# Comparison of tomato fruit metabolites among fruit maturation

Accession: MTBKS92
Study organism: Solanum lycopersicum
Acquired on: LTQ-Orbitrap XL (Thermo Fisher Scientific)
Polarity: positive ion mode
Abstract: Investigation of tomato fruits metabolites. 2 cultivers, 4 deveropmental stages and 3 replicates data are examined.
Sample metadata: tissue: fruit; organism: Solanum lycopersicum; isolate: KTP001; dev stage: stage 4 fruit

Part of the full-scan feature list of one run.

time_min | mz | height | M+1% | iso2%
10.66 | 327.110 | 5.9e4 | - | -
10.66 | 295.165 | 5.5e4 | - | -
10.66 | 578.344 | 4.7e4 | - | -
10.69 | 430.228 | 1.1e5 | 22 | -
10.69 | 325.113 | 5.9e4 | - | -
10.69 | 351.201 | 5.1e4 | - | -
10.75 | 478.222 | 5.6e4 | - | -
10.75 | 235.184 | 5.4e4 | - | -
10.78 | 374.145 | 9.3e4 | 19 | -
10.78 | 211.133 | 8.8e4 | 15 | -
10.78 | 436.342 | 5.2e4 | - | -
10.78 | 327.116 | 5.0e4 | - | -
10.78 | 276.217 | 4.4e4 | - | -
10.78 | 549.254 | 4.1e4 | - | -
10.81 | 387.201 | 5.7e4 | - | -
10.81 | 187.126 | 4.7e4 | - | -
10.89 | 578.169 | 4.4e4 | - | -
10.89 | 398.166 | 4.2e4 | - | -
10.92 | 210.076 | 2.4e5 | 9 | -
10.92 | 167.090 | 5.5e4 | - | -
10.95 | 457.112 | 6.2e4 | - | -
10.98 | 389.155 | 3.4e5 | 14 | -
10.98 | 199.133 | 1.2e5 | - | -
10.98 | 285.133 | 1.0e5 | - | -
10.98 | 181.122 | 6.4e4 | - | -
10.98 | 379.196 | 4.7e4 | - | -
11.01 | 362.181 | 1.7e5 | 14 | -
11.01 | 445.182 | 8.5e4 | - | -
11.01 | 450.233 | 5.6e4 | - | -
11.04 | 276.180 | 1.9e5 | 13 | -
11.04 | 224.074 | 6.3e4 | - | -
11.04 | 327.104 | 6.0e4 | - | -
11.04 | 315.144 | 4.5e4 | - | -
11.04 | 290.160 | 4.2e4 | - | -
11.04 | 277.166 | 4.2e4 | - | -
11.07 | 352.233 | 5.0e4 | - | -
11.07 | 324.202 | 4.8e4 | - | -
11.07 | 170.096 | 4.5e4 | - | -
11.07 | 145.122 | 4.4e4 | - | -
11.09 | 135.080 | 6.9e4 | - | -
11.12 | 404.155 | 9.7e4 | 25 | -
11.12 | 187.123 | 9.4e4 | - | -
11.12 | 422.202 | 5.1e4 | - | -
11.15 | 225.076 | 2.5e5 | 9 | -
11.15 | 207.065 | 8.3e4 | - | -
11.15 | 442.164 | 5.8e4 | - | -
11.18 | 207.138 | 1.7e5 | 15 | -
11.18 | 698.250 | 1.5e5 | 28 | -
11.18 | 199.322 | 6.6e4 | - | -
11.18 | 578.223 | 4.0e4 | - | -
11.21 | 168.654 | 3.9e5 | 28 | -
11.21 | 387.201 | 3.6e5 | 24 | -
11.21 | 177.167 | 3.3e5 | 25 | -
11.21 | 195.065 | 2.3e5 | - | -
11.21 | 225.149 | 2.1e5 | 12 | -
11.21 | 353.327 | 2.0e5 | 17 | -
11.21 | 203.223 | 1.4e5 | - | -
11.21 | 151.112 | 1.1e5 | - | -
11.21 | 177.055 | 9.7e4 | - | -
11.21 | 357.118 | 6.6e4 | - | -
11.21 | 327.098 | 5.3e4 | - | -
11.21 | 561.160 | 5.0e4 | 34 | -
11.21 | 129.139 | 4.2e4 | - | -
11.24 | 597.181 | 3.2e5 | 30 | 8
11.24 | 160.141 | 1.8e5 | 22 | -
11.24 | 404.228 | 7.8e4 | - | -
11.24 | 432.259 | 6.4e4 | - | -
11.24 | 459.129 | 5.9e4 | - | -
11.24 | 578.423 | 4.5e4 | - | -
11.27 | 207.138 | 1.6e5 | 16 | -
11.27 | 187.133 | 6.8e4 | - | -
11.27 | 476.140 | 4.9e4 | - | -
11.27 | 367.196 | 4.2e4 | - | -
11.30 | 199.315 | 7.1e4 | - | -
11.33 | 355.102 | 3.4e5 | 15 | -
11.33 | 163.039 | 2.3e5 | 8 | -
11.33 | 372.129 | 1.4e5 | 20 | -
11.33 | 359.170 | 7.6e4 | - | -
11.33 | 327.112 | 6.5e4 | - | -
11.33 | 394.243 | 5.3e4 | - | -
11.33 | 548.197 | 4.0e4 | - | -
11.36 | 400.218 | 2.4e5 | 18 | -
11.36 | 389.217 | 1.4e5 | - | -
11.36 | 209.154 | 1.0e5 | - | -
11.36 | 197.117 | 6.8e4 | - | -
11.36 | 274.201 | 6.6e4 | - | -
11.36 | 169.662 | 5.0e4 | - | -
11.36 | 178.175 | 4.9e4 | - | -
11.36 | 295.102 | 4.4e4 | - | -
11.39 | 283.118 | 1.1e5 | 17 | -
11.39 | 327.106 | 6.9e4 | - | -
11.39 | 199.318 | 6.6e4 | - | -
11.44 | 406.207 | 5.1e5 | 20 | -
11.44 | 209.117 | 1.0e5 | - | -
11.44 | 354.176 | 8.3e4 | - | -
11.44 | 337.149 | 7.2e4 | - | -
11.44 | 191.107 | 5.4e4 | - | -
11.44 | 319.139 | 5.2e4 | - | -
11.47 | 389.181 | 1.8e5 | 19 | -
11.47 | 199.320 | 7.2e4 | - | -
